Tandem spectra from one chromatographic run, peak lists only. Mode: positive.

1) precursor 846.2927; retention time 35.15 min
225.0820 100; 239.0411 88; 239.9990 73; 184.0250 69; 241.0090 60; 299.0910 60; 221.0201 60; 301.0430 59; 226.1280 53; 226.8900 35; 222.0500 34; 223.0070 30; 72.9240 29; 149.9990 28; 370.0840 28; 166.9910 27; 295.2170 27; 666.6520 26; 300.1180 25; 831.5480 23; 150.9870 23; 315.0970 20; 148.8560 18; 790.6090 18; 369.1050 18; 242.1411 18; 228.0671 18; 201.1251 15; 149.1900 15; 227.2480 15; 371.1240 13; 296.1511 13; 676.5551 13; 284.9310 12; 215.0850 12; 572.3531 11

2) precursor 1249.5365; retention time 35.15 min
264.2241 100; 619.8680 90; 355.9250 31; 977.3860 30; 581.7340 26; 592.4310 24; 424.7141 24; 1023.5151 24; 1051.5990 23; 615.6310 22; 632.0770 22; 383.8300 22; 699.9941 21; 917.6470 20; 619.3950 20; 453.4870 19; 673.1230 19; 536.9871 19; 509.7870 19; 597.2971 18; 715.2770 18; 633.8580 17; 505.7890 16; 891.5730 16; 773.2320 16; 632.6760 16; 495.2131 15; 580.4290 15; 1049.7820 15; 411.4750 15; 789.3690 15; 993.5500 14; 685.1171 14; 468.0130 14; 647.9651 14; 1066.5900 14

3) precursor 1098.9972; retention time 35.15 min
449.3580 100; 672.6981 94; 673.1610 16; 1098.9861 11; 449.9670 10; 448.0201 5; 714.6380 4; 674.7180 4; 292.9841 3; 970.7900 3; 669.8630 3; 453.8590 3; 598.0201 3; 873.0331 3; 722.6390 3; 785.5360 3; 667.3600 3; 570.6251 3; 1041.0800 3; 130.0810 3; 576.7390 3; 770.7601 2; 171.9400 2; 597.4970 2; 575.6070 2; 626.4030 2

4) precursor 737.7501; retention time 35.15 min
264.2510 100; 184.0430 92; 520.4580 51; 440.4140 38; 439.4151 36; 681.5311 31; 548.5670 30; 625.4580 27; 632.7380 24; 492.4070 22; 547.5350 13; 519.3250 13; 491.4420 13; 184.9730 11; 466.3710 11; 608.5180 10; 81.0311 10; 264.8651 9; 282.3441 9; 659.9070 9; 465.4401 9; 552.2671 7; 183.0630 6; 211.2080 6; 83.0771 6; 450.3801 5; 109.0110 5; 189.2061 5; 618.1230 5; 511.7400 5; 682.0690 5; 664.4840 5; 614.7530 4; 286.0981 4; 247.0000 4; 620.8420 4

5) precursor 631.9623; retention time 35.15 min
264.2940 100; 549.8151 46; 265.1630 44; 507.8310 41; 262.2490 40; 382.7470 31; 372.7000 30; 480.7081 27; 424.8600 26; 509.2090 24; 381.8220 24; 438.7600 24; 381.4520 24; 522.7191 23; 357.8541 22; 252.1830 22; 613.5580 21; 465.5450 21; 481.0960 20; 523.0250 19; 466.6780 18; 442.2301 17; 354.6990 16; 398.7380 15; 354.0500 15; 567.9420 14; 356.8811 13; 398.0070 13; 381.1081 13; 424.0400 12; 397.1540 12; 523.9550 11; 513.8510 10; 413.7180 10; 368.7801 10; 496.0360 10

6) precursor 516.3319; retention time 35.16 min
102.0900 100; 119.1140 35; 355.4000 18; 327.2521 16; 85.0260 8; 127.1210 7; 88.0820 7; 354.9930 4; 463.2290 4; 499.5611 3; 445.2350 3; 251.8410 3; 95.0720 3; 203.1010 3; 404.3280 3; 206.1641 3; 88.9351 3; 242.9080 2; 418.2610 2; 139.0791 2; 456.2601 2; 149.9101 2; 146.1390 2

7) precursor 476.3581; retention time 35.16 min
239.0681 100; 225.0070 89; 299.0870 88; 221.0970 78; 295.1130 73; 369.1520 70; 149.0081 58; 167.0101 44; 381.2990 27; 281.0721 15; 313.0900 14; 73.0130 12; 226.9670 12; 91.1050 10; 355.1471 10; 284.9130 7; 223.1220 5; 339.2560 4; 116.9800 3; 283.0370 3; 164.0720 3

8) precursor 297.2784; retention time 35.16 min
226.9680 100; 225.0220 33; 54.9600 29; 56.9511 25; 91.1030 21; 73.0570 19; 282.9920 18; 81.0591 14; 281.0730 13; 229.0060 12; 226.0340 11; 68.9900 11; 74.9921 10; 111.1460 9; 93.0470 8; 95.0750 7; 279.1310 7; 121.0120 7; 139.0280 6; 199.0720 5; 125.1021 5; 180.9990 5; 135.0650 5; 133.0101 5; 109.0220 4; 149.0160 4; 107.0051 4; 255.2250 4; 267.0890 3; 227.8721 3; 209.1661 3; 169.1081 3; 143.0100 3; 122.9700 3; 151.0420 3; 261.2640 3

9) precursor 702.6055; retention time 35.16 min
184.0891 100; 106.9920 21; 184.9990 18; 104.9750 18; 85.0990 12; 431.1461 12; 71.0880 11; 86.0230 9; 89.0730 9; 72.0461 7; 111.0920 7; 83.0071 6; 223.1220 5; 124.8370 5; 432.3031 4; 360.3851 4; 229.8600 4; 97.1270 4; 149.0450 4; 123.0920 4; 339.3900 4; 228.9650 4; 227.2400 4; 553.5400 4; 73.0140 3; 578.6210 3; 359.1030 3; 197.0131 3; 240.9271 3; 431.4620 3; 431.8780 3; 539.6440 3; 543.4580 3; 176.9760 2; 78.9620 2; 327.0690 2

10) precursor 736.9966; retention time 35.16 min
519.5200 100; 439.4950 75; 491.4180 58; 547.4730 44; 658.7980 42; 81.0670 34; 552.8970 25; 384.6870 25; 229.0440 21; 441.8241 18; 620.1891 13; 71.0801 13; 491.8291 12; 183.9160 12; 619.6890 12; 437.3801 11; 399.9680 11; 537.9430 11; 575.4940 10; 483.7621 10; 553.5831 10; 510.7401 10; 439.1360 9; 616.9410 9; 101.9920 9; 582.6960 9; 175.1470 9; 690.6540 9; 695.2471 8; 682.2630 8; 499.1900 8; 607.4730 8; 496.5040 8; 428.0230 8; 603.4660 8; 469.1390 7

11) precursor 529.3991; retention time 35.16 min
184.1400 100; 104.1190 78; 511.4771 20; 102.1031 13; 86.0900 6; 346.3660 4; 258.1160 2; 183.7830 2

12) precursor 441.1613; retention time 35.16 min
99.0360 100; 352.2151 40; 356.8130 21; 381.2700 15; 158.9670 14; 109.0680 9; 181.0480 8; 265.1911 8; 370.7751 7; 71.1030 6; 111.1090 6; 95.0400 5; 385.1360 4; 398.8110 4; 247.1650 4; 83.0660 4; 81.0401 4; 66.9891 4; 327.9540 4; 423.2220 4; 328.9630 3; 123.0510 3; 56.9590 3; 387.2710 3; 198.9910 3; 102.0960 2; 341.2040 2

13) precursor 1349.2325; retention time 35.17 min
673.7540 100; 672.6241 43; 674.6310 21; 699.3751 20; 700.6770 20; 809.9700 20; 282.2030 19; 227.1940 17; 265.0771 16; 506.8481 15; 532.9310 14; 485.9070 14; 621.9260 14; 698.5570 14; 1041.4020 14; 264.0440 13; 637.7990 12; 359.3470 12; 640.9170 12; 616.0340 11; 673.4080 11; 415.4740 11; 634.7701 10; 808.7340 10; 1031.2670 10; 699.7880 10; 682.0231 9; 486.8750 9; 769.6050 9; 385.9500 7; 499.0010 7; 111.0400 7; 592.3270 6; 632.6760 6; 626.4520 6; 633.0820 5

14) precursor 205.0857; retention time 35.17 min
150.0290 100; 149.0890 72; 177.8210 61; 159.9070 48; 163.8790 44; 191.0511 43; 123.9730 43; 121.9961 41; 88.0411 38; 188.0291 35; 96.9820 30; 132.9330 29; 123.1321 29; 178.1470 28; 83.0410 28; 146.1720 27; 94.9940 26; 56.9570 24; 114.9081 23; 131.9141 21; 107.0650 20; 83.9270 20; 118.9910 18; 93.0420 18; 96.0470 17; 144.9890 16; 164.9570 15; 94.1230 14; 140.0070 14; 135.9120 14; 120.0031 14; 148.0410 13; 81.0110 12; 98.9990 12; 121.1041 11; 161.9740 11

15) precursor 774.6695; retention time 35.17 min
184.1420 100; 592.5840 83; 315.3210 63; 146.9680 51; 716.5671 50; 570.6430 46; 673.7371 45; 314.2640 33; 510.9450 24; 185.0230 16; 86.0900 16; 542.9670 14; 426.8720 13; 514.9180 12; 579.0350 9; 468.8091 8; 716.0421 7; 483.8300 6; 564.7980 5; 651.5601 5; 606.0710 5; 356.6601 5; 441.8950 5; 672.6411 4; 673.2670 4; 467.7501 4; 526.8480 4; 591.8770 4; 552.9290 3; 442.7331 3; 515.7930 3; 474.2810 3; 399.8340 3; 384.8150 3; 186.0560 2; 272.1511 2

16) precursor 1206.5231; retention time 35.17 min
384.7680 100; 356.6850 98; 426.8271 44; 398.7931 36; 468.7831 34; 1020.4611 26; 584.7220 24; 978.4180 20; 688.2850 19; 1008.3590 19; 1066.6901 19; 383.8660 18; 730.3060 17; 510.7140 16; 618.9861 16; 1052.5880 15; 936.5320 15; 649.0200 15; 250.3171 15; 440.9470 15; 580.5421 15; 355.8200 14; 614.7090 14; 582.7120 14; 990.5060 13; 716.2220 13; 530.9490 13; 543.8880 13; 686.0870 13; 682.1430 12; 980.3510 12; 749.3170 12; 1022.4230 12; 467.8890 11; 543.0621 11; 511.0240 11

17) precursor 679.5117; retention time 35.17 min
679.5170 100; 184.0320 15; 661.4610 11; 511.2580 11; 592.2390 3; 210.0430 3; 552.3360 3; 428.6771 3; 452.4011 3; 525.6360 2; 454.9690 2; 209.2360 2; 429.1250 2; 265.0570 2; 439.7061 2; 562.3021 2; 435.9250 2; 361.1550 2; 435.2961 2; 643.3490 2; 185.1450 2; 623.4540 2; 619.4710 2; 474.2050 2; 327.3000 2; 392.1130 2; 567.3491 2; 368.9751 2; 594.3440 1; 341.2200 1; 477.1521 1; 644.6050 1; 545.7150 1; 452.8921 1; 290.1350 1; 309.3370 1

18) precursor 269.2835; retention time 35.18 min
99.0790 100; 54.9160 35; 57.0281 23; 68.9860 14; 83.0571 12; 97.0840 11; 123.0580 11; 81.0990 10; 213.0360 9; 71.0990 8; 109.0850 7; 125.0650 7; 195.0851 7; 94.9740 6; 135.0940 6; 85.0400 6; 251.2290 4; 121.1601 4; 137.1051 4; 177.0890 4; 209.2031 4; 147.0251 3; 159.1540 3; 111.0790 3; 199.0581 3; 171.0861 3; 133.0780 3; 173.0771 3; 185.2290 3; 227.1140 3; 153.0480 3; 241.1160 3; 104.9581 3; 167.0020 3; 149.0161 3; 250.8900 3

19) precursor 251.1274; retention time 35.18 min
58.9660 100; 148.9601 28; 98.9201 25; 56.9520 13; 95.1100 12; 233.1851 12; 120.0991 8; 152.9700 6; 81.0410 6; 215.1280 4; 105.1401 4; 195.1160 4; 191.0880 4; 121.0990 4; 109.0550 3; 117.0360 3; 174.9390 3; 133.0990 3; 176.9740 3; 123.1070 3; 97.0640 3; 232.7521 3; 208.9660 3; 54.9951 2; 83.0381 2; 119.0980 2; 205.0931 2; 125.0111 2; 106.9690 2; 68.9861 2; 92.9510 2; 162.9200 2

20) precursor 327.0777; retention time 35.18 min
239.0890 100; 221.0580 79; 225.0311 33; 98.9710 18; 72.9980 12; 233.0250 11; 56.9870 11; 234.0960 10; 154.0590 9; 90.9760 9; 216.1300 7; 251.9610 6; 83.0811 6; 251.2721 5; 229.8620 5; 226.8250 5; 227.1490 5; 152.9870 5; 202.2311 4; 238.1830 4; 90.0740 4; 214.2110 4; 174.8800 4; 181.0260 3; 250.8740 3; 310.0770 3; 254.7341 3; 81.0710 3; 311.1210 3; 247.1980 3; 176.0210 3; 85.0720 3; 76.9810 3; 177.0821 2; 68.9861 2; 219.8941 2

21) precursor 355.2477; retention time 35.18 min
285.0121 100; 73.0861 59; 91.0220 57; 56.9781 20; 249.1330 16; 267.1570 16; 269.0431 12; 277.1461 8; 165.1950 6; 109.0630 5; 221.2440 5; 151.1130 5; 147.1310 5; 175.1600 4; 83.0821 4; 149.0620 4; 123.1330 3; 303.0620 3; 337.2740 3; 112.9180 3; 225.1060 3; 231.0450 3; 74.9981 3; 70.9700 3; 211.0281 3; 54.9390 3; 67.0460 3; 85.0151 3; 137.1100 3; 313.2641 3; 111.0330 2; 101.1320 2; 126.9950 2; 69.0170 2; 179.1090 2; 97.0840 2

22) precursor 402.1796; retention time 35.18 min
99.1011 100; 226.0040 93; 296.0790 76; 225.0141 58; 239.9991 56; 100.0380 50; 222.0641 43; 239.0311 42; 300.0650 38; 221.0810 34; 171.0730 28; 295.0840 24; 148.9810 21; 166.9760 18; 185.0441 16; 150.0890 16; 226.7831 16; 168.0450 14; 73.0820 14; 91.0640 13; 299.2050 12; 227.9580 12; 313.9440 12; 314.2570 11; 129.0570 11; 156.9530 10; 81.0730 7; 139.0361 6; 56.9740 5; 227.1840 5; 202.1790 5; 312.6980 4; 294.6820 4; 228.9701 4; 223.0651 4; 269.1411 4

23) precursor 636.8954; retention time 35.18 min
264.2480 100; 266.3070 71; 265.2860 65; 512.9960 49; 400.7770 48; 428.7300 40; 484.9350 34; 356.7740 33; 470.7451 31; 554.8220 28; 339.2980 27; 442.7850 27; 538.9140 22; 386.8641 22; 485.7220 20; 581.3130 20; 498.8100 19; 454.8800 17; 337.3570 16; 384.6880 15; 268.1630 15; 469.7550 14; 496.7970 14; 511.8091 13; 471.1070 13; 620.8220 13; 618.6821 13; 282.3410 12; 358.6511 12; 412.7470 12; 601.5341 11; 527.9811 11; 385.2600 11; 415.6901 10; 456.6841 10; 428.0360 10

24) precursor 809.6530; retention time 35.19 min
184.1051 100; 626.5530 22; 750.5521 16; 809.6641 14; 185.1160 14; 86.0790 7; 146.9740 6; 604.6600 6; 125.0271 3; 625.8040 2

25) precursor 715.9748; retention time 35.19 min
509.9780 100; 425.8311 78; 383.7671 77; 467.9290 62; 578.0270 58; 513.8701 53; 605.0270 53; 482.8890 31; 398.8151 31; 590.9490 27; 440.7931 26; 355.7950 25; 563.8190 24; 541.7870 23; 562.9661 18; 424.8920 16; 542.2080 16; 399.7050 14; 508.9140 10; 494.9230 10; 382.8091 9; 466.9330 9; 514.9820 9; 384.3351 8; 520.8210 7; 537.0640 7; 354.6560 7; 439.9780 7; 472.0221 7; 398.0200 6; 522.7780 6; 540.9711 6; 396.8430 5; 478.9340 5; 481.7220 5; 483.3641 5

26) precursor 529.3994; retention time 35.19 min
184.1360 100; 512.4580 42; 369.3310 39; 184.9660 23; 105.1440 21; 102.1410 15; 265.1360 9; 216.0861 7; 86.0210 7; 457.8560 6; 201.9780 6; 80.9831 5; 477.1280 5; 127.0290 5; 301.8300 5; 352.8750 5; 83.0481 5; 423.0640 5; 97.0350 4; 495.5701 4; 268.9631 4; 103.1410 4; 347.3180 4; 56.8980 4; 331.2520 4; 361.1051 4; 418.2430 4; 355.1420 4; 69.0341 4; 99.0260 3; 149.0580 3; 297.6931 3; 484.2140 3; 416.8920 3; 434.9680 3; 221.0080 3

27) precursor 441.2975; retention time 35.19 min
99.0431 100; 352.0620 34; 158.9191 13; 381.2170 11; 181.0860 8; 109.0471 6; 265.2650 6; 123.1360 5; 385.3770 5; 95.0930 4; 83.1021 4; 121.1460 4; 315.1381 4; 203.1500 3; 111.0281 3; 97.0150 3; 67.0471 3; 329.0561 3; 153.1470 3; 101.0580 3; 193.1750 3; 199.1820 2; 54.9630 2; 68.9971 2; 217.1060 2; 424.7070 2

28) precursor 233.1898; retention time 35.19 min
56.9501 100; 177.9841 65; 191.0540 58; 159.0541 57; 176.9140 54; 187.1460 53; 215.0371 49; 105.1150 48; 59.0411 32; 119.0921 30; 130.9590 30; 68.9940 28; 163.1360 24; 121.0820 23; 95.1141 23; 175.0890 22; 133.1511 21; 109.0640 20; 218.9631 20; 97.0720 19; 71.0840 17; 98.9000 16; 100.9590 16; 123.1590 15; 134.8300 15; 116.9640 14; 173.1060 13; 217.0791 13; 205.1111 13; 144.8430 12; 148.9881 11; 111.0821 11; 160.9661 10; 147.0950 10; 137.0660 10; 54.9470 9

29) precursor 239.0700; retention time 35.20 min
221.0570 100; 91.0151 72; 44.9261 55; 105.0230 48; 72.9320 46; 56.9901 36; 89.0790 33; 163.1240 17; 109.1031 15; 211.0191 15; 69.0090 14; 95.1030 14; 80.9240 13; 97.0350 13; 71.0660 13; 133.0950 13; 154.9590 12; 54.9380 11; 137.0970 11; 119.1350 11; 85.0690 10; 58.9200 10; 122.8960 9; 146.9850 9; 179.1360 9; 193.1821 9; 107.0230 9; 151.0881 8; 181.1010 7; 82.9411 7; 167.0621 7; 196.8130 7; 99.0860 6; 148.9851 6; 164.9360 6; 177.0941 6

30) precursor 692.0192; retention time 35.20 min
550.0580 100; 631.8480 55; 507.8470 35; 522.7350 31; 424.7600 30; 523.1260 23; 380.9141 18; 512.3290 18; 382.9170 18; 466.8900 16; 555.2980 14; 424.0831 14; 381.8790 14; 440.0180 14; 399.7440 13; 581.9200 12; 280.2851 12; 551.1490 11; 498.5571 11; 438.7430 10; 397.8201 10; 508.9320 9; 512.9650 9; 482.1450 8; 481.7300 8; 458.1630 8; 567.9160 8; 480.9110 8; 666.8540 8; 470.4000 8; 480.0590 8; 494.9760 7; 559.9240 7; 541.0120 7; 413.7910 7; 554.8930 7

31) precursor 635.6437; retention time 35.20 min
265.2960 100; 266.2801 67; 264.2660 47; 283.2870 16; 284.2511 11; 617.6490 11; 253.2970 10; 267.0960 10; 254.2330 6; 282.1790 5; 252.1651 5; 427.7220 4; 285.3311 4; 511.8921 3; 605.6151 3; 553.8770 3; 95.0950 2

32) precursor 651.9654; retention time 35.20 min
264.2550 100; 265.2141 82; 633.7280 21; 282.2541 14; 252.3091 11; 283.3170 11; 615.6730 7; 253.2590 7; 603.6381 3; 369.4390 3

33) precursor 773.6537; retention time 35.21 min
184.0560 100; 508.9450 26; 466.8210 14; 576.9180 13; 512.8250 13; 424.7080 13; 713.8831 12; 649.5790 10; 604.0090 9; 540.7550 9; 185.1090 8; 589.9490 8; 481.8421 8; 541.1540 8; 550.6780 7; 382.9520 6; 524.8831 5; 425.0790 4; 439.8890 4; 398.7780 4; 714.2960 3; 562.8580 3; 482.8701 3; 397.8281 3; 494.0350 3; 221.0390 3; 507.9241 3; 370.2501 3; 465.8291 3; 608.9840 3; 514.0060 2; 222.1980 2; 590.5080 2; 614.5681 2

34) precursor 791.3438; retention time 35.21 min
184.0440 100; 315.2680 25; 651.5660 10; 775.3480 8; 733.5720 7; 86.0041 4; 774.6770 4; 264.2170 3; 318.0350 3; 616.0490 3; 285.2050 3; 124.8850 3; 672.5920 3; 147.0830 3; 671.6310 2; 514.3300 2; 315.7731 2

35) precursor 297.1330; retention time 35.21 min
226.9740 100; 54.9110 37; 225.0661 32; 57.0151 29; 81.0990 21; 229.1340 20; 91.0800 20; 283.0340 19; 72.9390 18; 69.0431 14; 226.0130 12; 93.0790 11; 281.0981 10; 83.0570 10; 71.0221 8; 139.1601 7; 135.1710 6; 74.9751 6; 149.0280 6; 199.0901 5; 279.0261 5; 79.0021 5; 181.1151 5; 85.0661 5; 95.0220 5; 251.1800 5; 73.9850 4; 146.9841 4; 133.0461 4; 121.1300 4; 137.0400 4; 107.1020 4; 237.1390 4; 145.0630 4; 165.1481 3; 99.0720 3

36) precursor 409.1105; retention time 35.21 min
228.9590 100; 271.0721 87; 349.1411 18; 391.1530 12; 123.0201 12; 97.1221 11; 202.1670 10; 111.1371 10; 156.1180 10; 95.0550 9; 85.0870 9; 353.1020 9; 109.0480 9; 166.9401 8; 56.9601 8; 101.0230 7; 185.0651 7; 70.9900 7; 323.1501 7; 380.9310 6; 83.0440 6; 285.1350 6; 297.2841 6; 358.7070 5; 88.8870 5; 231.1460 5; 107.0740 5; 338.3360 5; 191.0131 5; 207.0090 5; 68.9880 5; 208.9151 5; 125.0770 5; 171.1590 5; 235.0871 5; 354.3310 5

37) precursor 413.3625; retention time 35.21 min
301.1310 100; 189.1400 52; 129.0570 52; 313.1551 50; 85.0920 36; 101.0550 35; 95.0551 34; 114.9960 31; 357.3100 31; 146.8791 29; 171.1340 27; 395.1940 25; 123.1560 18; 125.0350 17; 203.1290 17; 81.0681 17; 353.3401 16; 208.9571 15; 357.9021 14; 174.9990 14; 96.9651 14; 73.9910 13; 119.0921 13; 201.1691 12; 139.1590 11; 83.0100 11; 370.9400 11; 87.0930 11; 187.1501 11; 161.0140 11; 205.1791 11; 333.3611 11; 111.0431 11; 102.0750 11; 99.0940 10; 385.4671 10

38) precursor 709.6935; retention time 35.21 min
264.2630 100; 668.2460 24; 650.2491 21; 609.4930 21; 632.5530 18; 632.9390 17; 123.0300 15; 85.0490 14; 663.4650 11; 109.0521 10; 135.9551 10; 673.6060 10; 563.6971 10; 504.8310 9; 680.9310 9; 100.0901 9; 252.0690 9; 252.8400 8; 384.6710 8; 691.7560 8; 608.4061 8; 469.8810 7; 264.8560 7; 567.9350 7; 404.2850 7; 526.5520 7; 597.4371 7; 102.0490 7; 525.3150 7; 297.2470 7; 95.0190 7; 471.2040 7; 505.3400 7; 358.0040 7; 655.5610 6; 308.2211 6

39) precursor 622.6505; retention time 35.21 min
282.3550 100; 604.6431 78; 340.2910 44; 513.8610 18; 268.2260 13; 498.8680 11; 540.9871 10; 429.5030 9; 414.7520 9; 471.8190 7; 457.0190 6; 354.2480 5; 236.1340 5; 456.5070 3; 442.2340 3; 586.7010 3; 402.4460 3; 430.1320 3; 252.0570 3; 470.9131 3; 605.5910 3; 254.3190 3; 69.0320 3; 83.0110 2; 415.1351 2; 432.3690 2; 387.1161 2; 359.3590 2; 527.7360 2; 443.6680 2; 286.2480 2; 485.9840 2

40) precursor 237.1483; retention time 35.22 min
58.9530 100; 95.1060 79; 219.1810 77; 57.0490 60; 121.1180 60; 220.0331 60; 123.1451 57; 141.0201 56; 107.1420 44; 191.0441 43; 93.0240 43; 177.1700 41; 97.1210 40; 148.9580 40; 83.0250 36; 135.1190 36; 180.8980 36; 111.0070 36; 119.0741 35; 69.0590 35; 105.0430 34; 163.1020 30; 85.0961 26; 133.1070 26; 67.0791 25; 195.0490 25; 160.9680 22; 131.1560 21; 139.1210 20; 209.0410 19; 141.9910 19; 179.0181 18; 70.9681 18; 200.9950 16; 211.1111 16; 149.8410 15

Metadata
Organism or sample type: Homo sapiens
Mass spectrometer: Orbitrap Eclipse
Material: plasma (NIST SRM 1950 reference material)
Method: MS/MS in quadrupole linear ion trap
Title: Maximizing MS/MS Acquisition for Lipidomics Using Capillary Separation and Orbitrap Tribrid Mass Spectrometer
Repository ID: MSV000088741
